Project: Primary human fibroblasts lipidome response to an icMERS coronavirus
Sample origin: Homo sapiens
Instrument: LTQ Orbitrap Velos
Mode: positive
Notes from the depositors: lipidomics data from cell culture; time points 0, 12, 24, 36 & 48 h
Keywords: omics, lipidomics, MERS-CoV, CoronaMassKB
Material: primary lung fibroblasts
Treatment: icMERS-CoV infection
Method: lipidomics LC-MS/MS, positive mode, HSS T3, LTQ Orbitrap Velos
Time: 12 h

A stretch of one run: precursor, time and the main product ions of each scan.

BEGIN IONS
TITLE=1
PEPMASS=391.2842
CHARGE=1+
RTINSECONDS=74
279.1013 100
148.9373 80
166.9599 31
113.0136 21
261.1227 10
278.2780 3
331.0338 2
373.2418 2
348.0004 2
163.0154 2
271.2372 1
374.0775 1
303.3737 1
END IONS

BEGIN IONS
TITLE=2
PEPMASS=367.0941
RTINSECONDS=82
309.1344 100
340.1600 43
349.2613 24
307.0499 15
97.0834 15
213.1756 8
333.2386 7
189.0806 6
275.1899 6
233.2682 6
123.0645 4
321.3513 3
249.2067 3
END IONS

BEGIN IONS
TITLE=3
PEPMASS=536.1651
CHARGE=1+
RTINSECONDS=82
281.0509 100
299.0611 98
149.0447 69
415.0371 58
344.9757 28
359.0251 17
341.0176 17
223.0634 15
221.0841 14
326.9645 10
167.0555 9
220.2164 8
236.0355 7
288.7405 7
END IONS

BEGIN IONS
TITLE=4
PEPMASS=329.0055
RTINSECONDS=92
252.9691 100
251.0915 39
174.9555 14
165.1083 7
183.0361 6
312.1829 4
236.9994 4
185.1012 4
197.1285 4
273.2250 4
311.1944 3
136.9662 3
98.9214 3
178.0101 3
END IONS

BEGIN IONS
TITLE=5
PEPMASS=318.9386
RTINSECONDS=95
301.0125 100
309.9576 19
259.1449 18
275.0192 11
276.8245 10
261.9788 8
169.1070 7
289.0414 5
273.2413 4
123.0387 4
256.2499 3
73.0436 3
199.2424 3
94.9166 2
END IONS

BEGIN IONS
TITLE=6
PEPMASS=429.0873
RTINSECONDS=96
341.1171 100
319.1244 26
359.0882 15
208.9991 8
393.2831 5
323.9366 5
362.2443 4
342.2032 4
360.1985 4
270.1859 4
388.0928 4
412.2508 3
243.2400 3
371.3468 3
END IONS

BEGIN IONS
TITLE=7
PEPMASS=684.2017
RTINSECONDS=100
429.2513 100
341.1071 13
359.2832 12
355.1631 10
430.1429 8
638.9476 6
371.1478 5
666.0505 4
658.8783 3
503.1956 2
286.2136 2
END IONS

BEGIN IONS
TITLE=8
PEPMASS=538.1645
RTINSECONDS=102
521.2994 100
505.2213 46
520.6700 14
283.0914 13
504.3734 7
354.3263 7
236.2156 6
282.1151 5
281.1159 5
401.1830 5
288.3320 5
392.2852 4
474.8513 4
426.3556 4
END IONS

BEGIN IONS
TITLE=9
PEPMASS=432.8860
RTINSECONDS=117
415.3763 100
323.0014 47
369.3532 25
295.2699 20
388.3290 19
289.2773 17
397.3615 16
127.1696 16
414.4075 15
251.3037 15
307.1739 15
342.0835 11
321.1798 11
344.8940 11
END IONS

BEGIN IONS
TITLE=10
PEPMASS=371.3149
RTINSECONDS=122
355.1191 100
259.1818 79
268.2747 33
128.9948 24
110.9741 15
363.3988 15
241.1252 15
147.0594 14
221.0409 5
312.3052 4
297.3578 3
309.2474 3
311.0946 3
177.0308 3
END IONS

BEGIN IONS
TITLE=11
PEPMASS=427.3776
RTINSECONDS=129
269.2112 100
287.2055 22
129.0464 14
185.1121 10
315.3224 9
251.1479 4
268.2660 4
110.9898 4
136.9396 3
382.9456 3
297.3309 3
369.3212 3
368.0565 2
314.0355 2
END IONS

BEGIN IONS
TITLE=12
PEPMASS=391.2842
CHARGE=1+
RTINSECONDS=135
148.9595 100
279.1328 71
167.0791 22
113.0157 19
261.1500 12
71.0954 11
373.3005 5
331.0368 2
258.7660 1
277.2522 1
END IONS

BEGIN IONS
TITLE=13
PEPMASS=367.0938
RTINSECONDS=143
308.9940 100
340.1446 37
350.1541 31
349.3472 24
307.2721 18
178.1132 7
331.3094 7
123.9983 6
318.9231 6
321.3652 6
348.0801 5
297.3336 5
141.9478 4
241.2567 3
END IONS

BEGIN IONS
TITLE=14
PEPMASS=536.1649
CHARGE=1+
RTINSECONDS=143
281.0506 100
299.0616 92
415.0362 56
149.0447 53
344.9780 19
221.0835 16
341.0191 14
147.0659 12
223.0639 12
326.9650 11
359.0284 9
167.0552 7
473.7146 6
203.1454 5
END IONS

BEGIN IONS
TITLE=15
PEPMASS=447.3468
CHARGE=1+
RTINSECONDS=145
431.1029 100
289.2762 72
141.0321 68
99.1053 18
429.1531 18
85.0667 18
387.3112 10
148.9950 8
144.9029 6
162.9400 6
187.1796 6
344.9370 5
252.1861 4
307.2279 4
END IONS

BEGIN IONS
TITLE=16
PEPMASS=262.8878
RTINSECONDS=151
245.0800 100
246.2964 45
205.2441 26
123.0040 21
221.1710 15
164.9207 15
151.1052 9
207.1151 8
179.2267 6
203.0297 6
117.9159 5
END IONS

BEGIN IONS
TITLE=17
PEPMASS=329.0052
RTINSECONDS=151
253.0508 100
251.0761 90
209.1067 26
311.1786 24
177.0462 20
301.1700 19
269.1086 13
225.1622 12
284.2384 12
98.9194 7
197.2529 7
175.1256 6
297.0531 5
268.2415 5
END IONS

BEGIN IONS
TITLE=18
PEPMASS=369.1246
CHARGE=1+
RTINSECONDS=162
160.0051 100
161.0042 68
162.0029 49
336.1517 25
209.0759 20
208.0615 17
337.1579 11
233.0640 5
113.9894 4
232.0539 4
234.0766 4
210.0703 2
114.9881 2
335.0881 2
END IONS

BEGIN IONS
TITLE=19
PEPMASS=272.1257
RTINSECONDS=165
255.1259 100
90.0977 71
226.1559 32
254.1554 23
227.1345 6
240.2590 6
237.1195 4
170.0240 4
156.1886 4
196.2063 4
236.2206 3
198.1813 3
224.8809 3
141.1800 2
END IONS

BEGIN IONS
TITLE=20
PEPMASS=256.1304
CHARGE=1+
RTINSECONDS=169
174.1487 100
256.1308 20
156.1382 11
196.1415 2
98.0962 1
END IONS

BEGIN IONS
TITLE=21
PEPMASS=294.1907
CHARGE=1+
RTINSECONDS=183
231.0106 100
276.1565 83
100.9949 50
181.0372 47
123.0625 40
220.1666 32
121.1243 19
277.2441 15
99.0204 10
131.0804 7
115.0784 5
258.2258 4
165.1062 4
262.0690 4
END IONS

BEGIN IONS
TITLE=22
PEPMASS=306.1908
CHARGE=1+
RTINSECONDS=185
243.0874 100
288.2630 61
232.1885 51
143.0017 43
289.2037 42
261.2515 26
215.1721 24
115.0033 23
225.1702 22
125.0352 22
187.0431 17
251.0189 16
169.1470 15
271.2452 14
END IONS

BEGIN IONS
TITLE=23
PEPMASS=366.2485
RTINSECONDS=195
366.2499 100
95.0852 36
320.9771 31
205.0706 30
175.1252 29
316.6860 27
188.9410 27
END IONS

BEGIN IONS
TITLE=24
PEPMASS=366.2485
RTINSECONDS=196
303.1261 100
284.1441 45
160.1742 34
348.3781 34
349.2716 30
97.0725 26
309.0732 25
123.0827 23
308.3210 22
285.1654 22
306.2479 19
101.1032 17
335.2761 17
321.2606 14
END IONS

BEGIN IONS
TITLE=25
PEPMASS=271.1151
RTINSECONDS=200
197.0602 100
137.0411 38
253.2708 18
113.1156 16
123.0788 14
189.1839 8
139.1300 7
239.2194 7
125.0008 7
171.2190 7
181.0908 6
235.2057 4
197.8205 4
141.0992 4
END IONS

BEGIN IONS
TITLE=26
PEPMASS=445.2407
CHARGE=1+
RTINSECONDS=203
429.0692 100
371.2532 12
253.0966 10
311.1941 8
195.0778 7
181.1169 7
341.0250 6
313.1480 5
197.0317 3
255.0522 3
410.1733 3
297.2059 3
437.3463 3
385.3673 3
END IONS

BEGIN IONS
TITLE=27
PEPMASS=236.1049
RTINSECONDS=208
219.1358 100
159.1174 22
219.7437 8
96.1337 8
175.9382 6
97.9928 5
97.1140 5
118.0674 3
190.2370 3
180.1912 3
178.0744 3
124.0518 2
200.1335 2
208.1598 1
END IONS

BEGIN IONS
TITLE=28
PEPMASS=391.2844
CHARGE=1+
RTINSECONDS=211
148.9296 100
279.0908 90
166.9143 28
113.0111 24
261.0953 15
71.0544 12
279.9806 5
373.3522 4
112.1535 3
345.7471 2
163.1093 2
327.2039 2
333.0221 2
348.9473 1
END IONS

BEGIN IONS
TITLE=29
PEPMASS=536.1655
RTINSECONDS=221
281.0511 100
299.0614 95
149.0447 62
415.0365 47
344.9764 33
221.0844 13
326.9643 12
341.0175 10
147.0654 9
167.0553 9
223.0663 7
481.6739 6
423.3769 6
187.1443 6
END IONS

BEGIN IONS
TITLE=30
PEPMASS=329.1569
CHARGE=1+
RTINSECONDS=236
255.1182 100
197.0267 44
183.0861 27
137.0269 23
253.0302 23
195.1093 16
123.0283 12
181.1249 12
269.1251 9
311.2069 8
251.0202 8
239.1193 5
138.9782 5
237.1078 3
END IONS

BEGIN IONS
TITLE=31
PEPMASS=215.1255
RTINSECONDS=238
99.0225 100
155.0409 76
197.0736 55
97.0846 46
138.1035 31
122.9430 30
156.1199 26
95.0679 25
198.1772 21
82.0275 15
121.1233 14
179.0877 14
75.0138 13
127.0586 12
END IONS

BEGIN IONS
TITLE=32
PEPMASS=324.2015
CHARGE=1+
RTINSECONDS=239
140.1433 100
291.0378 52
118.9560 50
248.1459 46
END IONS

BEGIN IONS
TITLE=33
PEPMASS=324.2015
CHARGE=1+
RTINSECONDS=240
306.2773 100
264.2253 30
173.0987 24
266.1481 24
253.1779 23
289.3147 23
239.2684 20
158.0028 19
240.2971 16
280.2451 16
132.1002 15
261.2099 15
195.1112 15
267.1915 12
END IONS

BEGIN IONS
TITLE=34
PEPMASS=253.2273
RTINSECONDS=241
235.1335 100
217.1786 21
195.1387 20
175.0563 14
193.1801 13
119.0736 10
165.1574 8
123.0216 7
177.1596 7
140.1781 7
209.1916 7
114.9848 6
117.1008 6
211.0331 5
END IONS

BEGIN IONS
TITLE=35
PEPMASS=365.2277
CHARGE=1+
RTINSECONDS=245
347.3073 100
302.1855 56
301.3239 16
137.1399 16
291.2841 16
268.2335 15
305.0919 15
184.0886 13
201.8102 11
233.1816 11
154.0913 10
98.0196 9
307.0950 9
263.1433 9
END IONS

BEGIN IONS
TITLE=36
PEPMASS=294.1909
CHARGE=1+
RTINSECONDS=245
101.0602 100
123.0800 89
127.9617 82
154.0588 81
276.1599 81
108.9164 79
195.0094 78
END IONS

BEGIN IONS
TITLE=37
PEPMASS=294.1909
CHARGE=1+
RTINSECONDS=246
231.0443 100
276.2019 54
249.2098 51
123.0093 39
220.2111 31
181.0871 29
100.9808 24
121.0936 21
131.0697 18
236.1801 11
99.0969 8
115.0822 6
97.0743 5
141.0210 4
END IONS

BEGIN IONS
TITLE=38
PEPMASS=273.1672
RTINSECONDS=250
255.2391 100
256.2176 77
169.0696 32
129.0198 25
199.1956 21
113.0357 20
213.0618 20
181.1377 19
245.1654 16
140.1059 15
215.1974 14
154.9321 14
173.1978 13
231.2053 13
END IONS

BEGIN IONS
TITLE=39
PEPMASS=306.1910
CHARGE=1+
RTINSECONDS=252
187.0787 100
288.1934 51
169.0797 40
243.1454 39
289.2610 39
215.2593 18
253.1669 13
136.9701 12
185.1808 11
196.8555 11
225.1366 9
278.2538 9
171.1299 9
239.1486 9
END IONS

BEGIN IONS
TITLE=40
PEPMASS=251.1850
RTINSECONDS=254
233.0723 100
116.9933 41
175.0195 34
59.0183 12
193.0959 7
134.9946 5
122.9904 3
101.0033 2
233.9012 1
END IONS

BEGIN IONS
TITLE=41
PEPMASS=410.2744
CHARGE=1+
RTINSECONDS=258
392.3241 100
329.2732 72
97.0034 40
365.3057 35
123.0708 27
295.1548 26
141.1629 25
98.9755 23
113.0014 21
139.0923 19
347.3186 18
165.0763 18
161.1364 16
313.1793 16
END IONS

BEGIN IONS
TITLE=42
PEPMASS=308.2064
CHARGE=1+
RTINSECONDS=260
290.1979 100
273.1788 32
263.0841 30
97.0417 29
291.2764 26
101.0600 23
181.1173 22
245.1937 16
145.1180 14
266.0863 12
234.2450 11
210.9511 9
99.0386 8
208.2258 8
END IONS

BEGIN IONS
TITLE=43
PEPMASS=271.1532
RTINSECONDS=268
253.1539 100
197.0890 55
112.9898 54
171.0833 28
123.1354 26
139.1278 25
235.1819 23
239.1477 15
211.1810 15
169.9732 13
193.1874 12
131.0679 11
226.1133 11
144.9915 9
END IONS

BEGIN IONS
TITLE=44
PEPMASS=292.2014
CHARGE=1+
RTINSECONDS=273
275.2232 100
274.2895 64
247.1837 32
229.2095 29
256.2880 26
169.1496 21
238.1660 16
113.0186 16
184.0829 16
128.0586 15
140.1607 14
97.0553 13
108.9934 13
131.0596 12
END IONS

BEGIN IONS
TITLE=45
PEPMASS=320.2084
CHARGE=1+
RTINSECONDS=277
303.1472 100
302.2663 32
285.2556 29
185.1285 13
245.0709 13
123.0420 12
227.1235 11
99.0372 10
267.0999 9
113.0646 9
169.1275 8
157.0335 8
203.1980 7
284.1588 7
END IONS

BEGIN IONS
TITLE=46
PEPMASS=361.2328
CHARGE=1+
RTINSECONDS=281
287.2154 100
229.2266 53
255.1228 49
343.2866 39
195.1577 33
316.0639 29
213.2668 26
140.1510 25
136.9840 24
187.8763 24
138.0839 23
269.1374 21
307.3207 18
227.1031 17
END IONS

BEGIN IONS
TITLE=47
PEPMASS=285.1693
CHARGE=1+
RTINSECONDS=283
239.1638 100
285.1670 92
267.1585 52
197.0804 31
151.0750 29
183.0650 26
165.0909 24
137.0594 23
151.1478 22
221.1537 18
211.1690 16
211.0961 15
175.1476 15
222.9685 14
END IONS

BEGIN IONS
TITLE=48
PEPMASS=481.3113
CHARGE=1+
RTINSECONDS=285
405.3264 100
423.1151 56
369.2607 52
387.3231 48
122.9791 28
353.3313 21
227.2148 16
157.1048 16
210.2037 15
464.4322 14
462.8104 13
371.3422 13
255.2838 12
421.2361 11
END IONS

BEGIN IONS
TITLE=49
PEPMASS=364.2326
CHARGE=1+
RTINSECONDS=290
346.3571 100
113.0820 46
290.3390 43
347.3147 37
301.2876 26
319.0882 25
101.0541 23
111.0248 20
123.0999 18
97.0134 17
332.3350 14
277.2778 14
115.0692 13
95.0672 12
END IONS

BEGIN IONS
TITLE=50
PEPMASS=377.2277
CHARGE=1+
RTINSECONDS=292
359.2745 100
368.7996 38
341.3652 35
261.1344 34
298.1771 29
213.1724 25
330.4104 23
331.1407 23
314.2866 23
263.1774 21
296.2990 21
332.2445 20
271.1864 20
360.3124 20
END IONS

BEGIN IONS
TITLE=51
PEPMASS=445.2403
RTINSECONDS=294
429.1375 100
253.2049 33
371.3335 32
195.1267 17
313.2459 14
255.2158 11
385.3653 11
311.2588 10
181.1416 10
197.0838 9
427.4688 7
239.1716 7
436.6755 7
269.1841 5
END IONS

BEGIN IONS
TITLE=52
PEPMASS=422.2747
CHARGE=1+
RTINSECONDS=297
377.2757 100
404.3470 92
325.2287 58
359.1831 48
112.9820 36
348.3833 29
123.0758 25
110.9731 23
98.9439 19
167.0707 19
152.1905 18
364.2064 18
137.0597 17
128.9548 16
END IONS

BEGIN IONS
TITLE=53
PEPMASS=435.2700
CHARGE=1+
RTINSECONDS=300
372.3172 100
390.2861 52
417.2805 41
375.0498 17
155.1063 16
334.3130 14
320.7401 14
315.1123 14
255.1245 12
418.3371 12
305.1907 11
323.9279 11
403.4719 10
377.3414 10
END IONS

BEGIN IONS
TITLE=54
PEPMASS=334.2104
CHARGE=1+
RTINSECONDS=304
316.3090 100
317.1765 33
289.2599 23
271.1581 15
233.1046 14
97.0560 13
113.0209 12
250.2053 11
169.1743 10
287.2452 9
318.3298 9
260.0526 9
189.1126 7
210.2542 7
END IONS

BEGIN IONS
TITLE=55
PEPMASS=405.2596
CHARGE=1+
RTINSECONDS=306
304.2201 100
343.2536 37
325.3484 26
388.3087 23
113.1228 9
179.2056 8
123.0145 8
99.0426 7
111.0211 6
361.2639 6
177.1734 6
189.1539 6
322.3405 6
285.1180 5
END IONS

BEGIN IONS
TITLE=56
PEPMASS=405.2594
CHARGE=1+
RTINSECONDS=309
387.3083 100
388.2922 85
347.2227 62
342.2288 58
330.3120 50
360.2694 45
320.1795 29
197.0579 24
304.1849 23
180.2093 23
124.1507 22
394.3470 21
373.3351 18
313.1810 18
END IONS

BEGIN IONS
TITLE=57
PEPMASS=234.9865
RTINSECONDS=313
109.0047 100
170.9972 61
172.9942 58
234.9865 55
135.0205 18
217.0859 11
179.1062 7
149.0595 6
128.9535 5
217.1230 4
189.0912 4
189.1279 3
161.0592 2
161.0960 2
END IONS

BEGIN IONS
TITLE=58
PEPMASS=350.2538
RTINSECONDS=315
332.2119 100
333.1791 58
287.2865 49
269.2910 27
292.2915 23
215.1015 19
253.1099 17
112.9832 15
271.1351 15
99.0523 15
334.0703 14
314.3745 14
315.2771 14
235.2102 14
END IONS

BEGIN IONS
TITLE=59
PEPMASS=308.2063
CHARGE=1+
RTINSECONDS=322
291.2157 100
101.0898 24
290.1972 23
250.2052 10
276.1812 9
252.1049 7
273.3206 6
192.1523 6
150.1448 5
135.0826 5
211.2467 5
267.2508 4
99.0797 4
123.1667 3
END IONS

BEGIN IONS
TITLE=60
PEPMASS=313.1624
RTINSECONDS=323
295.1985 100
197.0161 42
239.1169 37
167.0996 22
137.0726 19
225.0925 17
253.2113 15
123.0118 14
209.0866 13
165.1322 9
193.1129 8
277.1435 8
221.1109 8
139.0106 8
END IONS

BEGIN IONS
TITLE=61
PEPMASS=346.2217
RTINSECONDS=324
329.2830 100
283.2307 79
300.3530 57
301.2839 56
311.2157 55
328.4089 52
141.1377 30
318.3442 26
165.0380 24
289.0627 24
265.3263 23
258.0049 22
338.3572 21
128.9967 20
END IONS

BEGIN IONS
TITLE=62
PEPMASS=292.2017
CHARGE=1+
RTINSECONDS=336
274.2435 100
209.1602 61
247.2657 34
275.2975 10
113.0674 10
190.0579 9
175.0645 9
261.0195 9
250.2788 8
191.1583 7
248.1880 6
125.1600 6
97.1115 5
239.2167 5
END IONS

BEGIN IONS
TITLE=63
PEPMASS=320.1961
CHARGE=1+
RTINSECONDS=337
302.2482 100
303.2836 58
237.1748 32
115.1059 19
99.0552 15
278.8608 15
257.1874 14
150.0012 14
138.9986 13
113.0189 13
288.1410 11
153.0605 10
262.1616 9
195.0822 9
END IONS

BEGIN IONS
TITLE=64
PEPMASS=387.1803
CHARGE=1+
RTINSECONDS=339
105.0316 100
281.1282 50
263.1528 17
265.1492 15
126.9895 13
119.0052 8
369.2894 7
233.1121 5
97.0561 4
203.2364 4
271.2330 4
145.0700 4
239.2524 4
313.3114 3
END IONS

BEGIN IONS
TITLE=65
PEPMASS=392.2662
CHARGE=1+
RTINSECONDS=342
292.2017 100
308.2160 19
307.2122 18
374.2623 9
149.0234 6
289.2030 6
290.2043 6
150.0275 3
373.2590 2
327.3426 1
105.9329 1
334.2495 1
370.3563 1
322.8733 1
END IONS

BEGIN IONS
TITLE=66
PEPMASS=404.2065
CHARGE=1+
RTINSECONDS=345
387.2757 100
341.3638 35
359.3655 25
386.2701 23
267.1541 9
325.3006 7
123.0452 6
169.1840 6
155.1111 6
344.2978 6
250.3162 4
199.0896 4
151.1012 4
372.4241 4
END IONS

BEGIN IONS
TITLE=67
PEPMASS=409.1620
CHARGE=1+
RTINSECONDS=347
392.2368 100
292.2035 23
364.2446 20
293.2355 13
391.2344 7
332.2055 6
333.3210 6
360.3092 3
349.2491 2
365.2438 2
336.2063 2
373.2230 2
361.3362 2
351.2068 2
END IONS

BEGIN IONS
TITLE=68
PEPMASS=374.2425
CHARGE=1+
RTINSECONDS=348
329.2546 100
357.2124 89
356.3932 70
311.2377 70
293.2520 21
314.0800 19
291.2796 19
128.0892 17
109.1141 17
146.0782 13
155.1583 12
330.1229 11
165.0818 11
262.2148 11
END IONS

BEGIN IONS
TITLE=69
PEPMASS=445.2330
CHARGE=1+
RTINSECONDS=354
429.1616 100
329.2210 14
428.2243 12
427.1534 10
387.3544 5
371.3825 5
385.1208 5
340.8551 4
180.9891 4
297.3719 3
292.1715 3
436.0160 3
386.2339 3
403.3322 3
END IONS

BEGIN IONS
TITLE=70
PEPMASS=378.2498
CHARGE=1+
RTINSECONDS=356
360.2930 100
292.2336 93
361.3355 23
102.1239 9
333.2111 6
315.3096 5
322.1497 5
262.1201 5
276.2218 5
318.0510 5
127.0593 3
111.0295 3
140.1543 3
99.0283 3
END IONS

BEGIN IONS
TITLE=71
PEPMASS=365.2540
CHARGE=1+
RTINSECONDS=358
320.2021 100
348.2336 18
347.2272 11
305.3063 4
321.1490 3
307.1000 2
267.2334 1
237.2180 1
293.2567 1
253.2698 1
END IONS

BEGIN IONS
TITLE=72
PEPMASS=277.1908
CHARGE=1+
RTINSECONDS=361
259.2108 100
221.1756 21
203.1798 21
235.2266 20
219.1903 14
151.1657 9
217.2272 8
205.1519 7
231.2091 7
245.2031 7
193.1144 6
201.2081 6
147.1333 5
246.2611 5
END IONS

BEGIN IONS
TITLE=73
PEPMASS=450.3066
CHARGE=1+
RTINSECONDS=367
394.1465 100
392.3045 43
387.3515 15
432.4581 13
393.1346 11
395.1629 7
390.4519 5
369.3898 5
371.3067 5
433.3843 4
269.2086 3
349.1995 3
292.2530 3
376.3728 3
END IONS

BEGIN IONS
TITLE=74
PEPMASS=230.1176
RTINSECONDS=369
212.1888 100
213.1070 62
195.1289 18
111.9234 7
186.1726 6
161.1887 5
177.1023 4
154.0352 4
147.0624 3
97.0192 3
160.0295 2
202.0321 2
END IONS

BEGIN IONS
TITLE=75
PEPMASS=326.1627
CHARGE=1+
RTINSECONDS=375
308.2678 100
309.1992 94
281.2850 50
251.1307 45
243.1209 43
266.2564 31
238.1574 23
294.2838 22
267.1447 14
123.1023 14
111.0049 12
263.2011 12
282.1990 11
298.1983 11
END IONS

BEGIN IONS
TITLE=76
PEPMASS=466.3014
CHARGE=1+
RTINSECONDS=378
449.3800 100
448.4702 77
421.3598 55
408.4706 29
393.4089 28
419.2862 25
403.4353 20
365.4469 18
379.3826 10
389.7476 10
113.1042 9
390.3761 9
388.3056 9
293.2823 8
END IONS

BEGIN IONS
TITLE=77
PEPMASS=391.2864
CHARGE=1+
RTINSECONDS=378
149.0231 100
307.2117 19
373.2587 8
167.0342 6
289.2016 5
185.1284 4
190.0872 3
190.8419 3
388.2664 3
148.9377 2
END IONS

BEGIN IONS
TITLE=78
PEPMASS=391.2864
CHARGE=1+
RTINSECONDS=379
148.9450 100
279.1573 82
166.9710 33
373.4174 29
374.3347 27
261.0540 25
113.0475 20
71.0719 12
334.2633 9
289.1593 6
335.3614 5
333.2768 5
277.3186 4
328.3571 4
END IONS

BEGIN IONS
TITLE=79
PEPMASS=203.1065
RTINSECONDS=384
142.9571 100
155.1755 60
156.9999 46
175.1726 36
147.0482 19
167.1278 13
140.1135 8
END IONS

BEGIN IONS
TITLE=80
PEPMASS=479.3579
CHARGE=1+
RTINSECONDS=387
462.3976 100
392.3689 59
434.4434 47
461.3387 25
471.0918 15
403.1932 13
419.6560 12
421.3473 11
444.4365 11
292.2530 10
388.4181 10
433.4147 8
359.0362 7
416.4117 7
END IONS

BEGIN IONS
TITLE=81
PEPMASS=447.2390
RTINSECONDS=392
289.0995 100
402.4200 74
431.1590 70
141.1272 35
429.3300 33
430.3994 30
307.3358 25
389.2729 22
360.3259 16
85.0829 15
180.9742 10
339.4162 10
311.1938 9
411.3692 9
END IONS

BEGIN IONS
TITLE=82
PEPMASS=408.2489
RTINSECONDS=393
292.1947 100
332.2695 31
360.2787 15
391.3134 6
361.2679 6
363.2715 5
362.2680 5
390.2966 3
373.2542 2
374.3674 1
308.2891 1
306.2184 1
END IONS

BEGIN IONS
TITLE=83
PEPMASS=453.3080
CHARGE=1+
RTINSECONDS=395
408.2486 100
361.2355 61
260.1517 46
292.2017 44
332.2327 17
372.2276 13
291.1941 13
360.2274 10
210.1852 6
288.1701 4
318.1811 3
336.1918 3
374.2426 2
390.2366 2
END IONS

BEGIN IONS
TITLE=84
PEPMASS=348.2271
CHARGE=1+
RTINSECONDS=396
348.2275 100
264.1340 9
292.1994 5
113.0594 3
157.9280 2
169.1040 2
145.9772 2
113.8977 2
END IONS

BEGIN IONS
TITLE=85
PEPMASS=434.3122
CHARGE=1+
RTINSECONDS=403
389.2144 100
388.2260 58
376.3117 28
387.1902 8
282.0877 5
371.3018 5
416.2535 5
268.1049 4
370.2813 4
392.2241 3
417.2564 3
321.1811 3
269.1835 3
332.2579 3
END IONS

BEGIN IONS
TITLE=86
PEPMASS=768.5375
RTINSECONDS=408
393.3345 100
751.3176 41
443.4408 30
548.6036 24
184.0967 19
749.0505 18
577.5443 17
376.2873 13
465.4501 12
542.9641 9
489.2802 9
392.6796 9
249.2697 8
627.8641 7
END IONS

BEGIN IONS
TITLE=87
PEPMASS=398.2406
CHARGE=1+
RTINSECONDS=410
380.3587 100
381.2848 90
335.2320 17
363.2709 12
366.1870 12
338.2800 12
340.2804 11
268.0817 10
326.2700 9
88.0948 9
253.2251 8
336.3825 8
135.1513 7
266.9462 7
END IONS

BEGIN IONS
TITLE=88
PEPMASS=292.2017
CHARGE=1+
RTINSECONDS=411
274.2440 100
209.1450 73
275.2494 48
210.2151 42
248.2605 18
102.1398 16
196.1725 12
236.2535 12
233.1760 11
204.2329 11
246.2800 11
151.1079 11
250.2254 9
150.0842 9
END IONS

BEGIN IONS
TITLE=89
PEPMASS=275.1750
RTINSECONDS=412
257.1886 100
219.1287 89
215.2407 25
153.1561 18
157.0299 8
149.1238 7
218.0841 7
191.1852 7
217.1904 6
155.0732 6
109.0895 6
230.1892 5
111.1402 5
195.1794 5
END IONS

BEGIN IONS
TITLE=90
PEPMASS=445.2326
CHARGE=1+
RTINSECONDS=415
429.1653 100
377.3255 12
385.4717 8
341.2213 7
311.2855 6
400.3095 5
293.7791 4
437.0239 4
357.2965 4
239.2847 4
426.4224 4
427.4049 4
386.3661 3
388.4386 3
END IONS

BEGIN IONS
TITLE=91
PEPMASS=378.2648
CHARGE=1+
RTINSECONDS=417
294.2123 100
359.3112 73
303.2477 41
293.2957 36
295.1645 23
360.3198 17
304.3114 12
302.3406 8
210.1470 7
209.1875 5
276.3422 2
211.0862 2
192.0938 2
292.2794 1
END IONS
